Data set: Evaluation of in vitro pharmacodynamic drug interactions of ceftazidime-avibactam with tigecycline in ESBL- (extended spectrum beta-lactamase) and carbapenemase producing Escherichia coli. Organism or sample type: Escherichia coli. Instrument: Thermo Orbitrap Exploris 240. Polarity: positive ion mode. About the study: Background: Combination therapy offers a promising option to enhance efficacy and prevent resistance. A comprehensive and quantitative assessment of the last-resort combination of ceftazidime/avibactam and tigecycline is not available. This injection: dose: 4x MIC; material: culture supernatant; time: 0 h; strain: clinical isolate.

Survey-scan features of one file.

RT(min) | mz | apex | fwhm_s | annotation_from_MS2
7.04 | 223.1075 | 9.5e6 | 6 | C11H15N2O3+
7.04 | 122.0809 | 7.7e6 | 31 |
7.09 | 228.1452 | 3.3e7 | 6 | C9H18N5O2+
7.09 | 424.2074 | 1.6e7 | 5 |
7.13 | 116.0704 | 2.4e8 | 13 |
7.13 | 221.0952 | 2.5e7 | 6 | C8H17N2O3S+
7.15 | 300.2027 | 9.8e6 | 6 | C13H26N5O3+
7.16 | 189.1232 | 8.9e7 | 4 |
7.16 | 213.1231 | 4.0e7 | 15 | C10H17N2O3+
7.18 | 441.2340 | 2.2e7 | 9 | C20H33N4O7+
7.18 | 72.0806 | 1.5e7 | 8 |
7.21 | 320.1712 | 6.1e7 | 6 | C15H22N5O3+
7.23 | 279.1335 | 3.9e8 | 6 |
7.23 | 344.1812 | 9.5e6 | 6 |
7.24 | 219.1337 | 2.3e8 | 10 |
7.26 | 233.1493 | 5.2e7 | 6 |
7.29 | 189.1232 | 1.8e8 | 4 |
7.29 | 213.1232 | 4.6e7 | 7 |
7.30 | 86.0963 | 4.0e7 | 5 | C5H12N+
7.32 | 414.2343 | 6.7e7 | 6 |
7.32 | 436.2162 | 1.7e7 | 6 |
7.32 | 173.1283 | 1.0e7 | 10 | C8H17N2O2+
7.33 | 382.2445 | 7.8e7 | 6 |
7.33 | 213.1232 | 4.6e7 | 9 |
7.35 | 221.0952 | 5.3e7 | 5 | C8H17N2O3S+
7.35 | 239.1136 | 3.2e7 | 6 | C10H15N4O3+
7.35 | 150.0581 | 1.2e7 | 15 |
7.36 | 243.1337 | 9.7e7 | 7 | C11H19N2O4+
7.36 | 261.1442 | 6.1e7 | 7 | C11H21N2O5+
7.38 | 116.0705 | 1.0e8 | 4 |
7.38 | 253.1181 | 2.8e7 | 5 | C12H17N2O4+
7.41 | 116.0704 | 1.1e8 | 10 |
7.41 | 382.1970 | 2.3e7 | 5 | C18H28N3O6+
7.41 | 300.2027 | 1.1e7 | 5 | C13H26N5O3+
7.41 | 166.0861 | 9.7e6 | 28 | C9H12NO2+
7.43 | 118.0861 | 1.6e7 | 6 |
7.43 | 122.0810 | 8.1e6 | 33 |
7.46 | 290.1707 | 2.3e7 | 5 |
7.46 | 72.0806 | 1.6e7 | 8 |
7.46 | 173.1283 | 8.5e6 | 4 | C8H17N2O2+
7.46 | 201.1232 | 8.0e6 | 7 | C9H17N2O3+
7.47 | 270.1557 | 6.9e7 | 5 | C11H20N5O3+
7.47 | 328.1265 | 5.1e7 | 4 |
7.47 | 118.0861 | 1.4e7 | 7 |
7.47 | 469.2552 | 1.1e7 | 6 |
7.49 | 257.0896 | 1.3e7 | 4 |
7.50 | 292.1651 | 6.1e7 | 5 | C15H22N3O3+
7.50 | 200.1391 | 4.3e7 | 7 | C9H18N3O2+
7.50 | 551.1274 | 8.4e6 | 4 |
7.50 | 295.0453 | 7.5e6 | 4 |
7.52 | 165.0544 | 1.6e7 | 10 |
7.54 | 182.0809 | 6.4e7 | 10 | C9H12NO3+
7.54 | 295.1284 | 1.5e7 | 5 |
7.55 | 116.0704 | 7.0e7 | 5 |
7.57 | 344.1812 | 2.1e7 | 5 |
7.57 | 257.9927 | 9.5e6 | 7 |
7.58 | 118.0861 | 1.2e7 | 3 |
7.63 | 261.1442 | 4.2e7 | 4 |
7.63 | 435.2710 | 8.2e6 | 5 |
7.64 | 253.1181 | 1.2e7 | 7 | C12H17N2O4+
7.66 | 86.0963 | 1.0e7 | 7 |
7.67 | 189.1232 | 2.2e7 | 6 |
7.69 | 279.1335 | 1.1e7 | 6 | C14H19N2O4+
7.69 | 86.0963 | 1.0e7 | 6 |
7.71 | 116.0705 | 7.4e7 | 14 |
7.71 | 72.0806 | 7.9e6 | 8 |
7.72 | 251.1058 | 6.0e7 | 5 | C9H19N2O4S+
7.72 | 118.0861 | 1.2e7 | 7 |
7.72 | 366.2133 | 7.4e6 | 12 | C17H28N5O4+
7.75 | 214.1296 | 4.4e7 | 3 | C8H16N5O2+
7.77 | 219.1337 | 5.2e7 | 6 |
7.77 | 72.0806 | 7.8e6 | 18 |
7.78 | 122.0810 | 9.3e6 | 21 |
7.80 | 166.0861 | 8.7e6 | 24 | C9H12NO2+
7.80 | 150.0582 | 7.2e6 | 8 |
7.81 | 258.1558 | 6.6e7 | 5 | C10H20N5O3+
7.81 | 221.0953 | 1.1e7 | 6 |
7.84 | 251.1058 | 3.9e7 | 5 |
7.84 | 414.2345 | 1.1e7 | 6 |
7.86 | 270.1558 | 3.9e7 | 6 | C11H20N5O3+
7.88 | 213.1233 | 1.3e7 | 15 | C10H17N2O3+
7.91 | 116.0705 | 6.7e7 | 14 |
7.91 | 401.2868 | 2.1e7 | 10 | C18H37N6O4+
7.92 | 360.2126 | 3.2e7 | 6 |
7.94 | 189.1232 | 2.5e7 | 7 |
7.94 | 118.0861 | 1.2e7 | 14 |
7.97 | 132.1017 | 1.4e7 | 17 |
7.97 | 373.2807 | 1.3e7 | 7 |
7.98 | 175.1076 | 1.5e7 | 4 | C7H15N2O3+
8.01 | 187.1075 | 3.5e8 | 5 |
8.01 | 188.1108 | 3.0e7 | 5 |
8.01 | 70.0650 | 1.8e7 | 6 |
8.08 | 358.1970 | 1.1e7 | 9 |
8.11 | 219.1337 | 5.5e7 | 7 |
8.11 | 116.0704 | 3.4e7 | 8 |
8.15 | 189.1232 | 1.2e7 | 7 |
8.17 | 243.1337 | 7.5e6 | 9 | C11H19N2O4+
8.18 | 261.1442 | 3.9e7 | 6 |
8.18 | 279.1370 | 1.2e7 | 7 | C11H23N2O4S+
8.18 | 192.0865 | 1.2e7 | 7 | C7H14NO5+
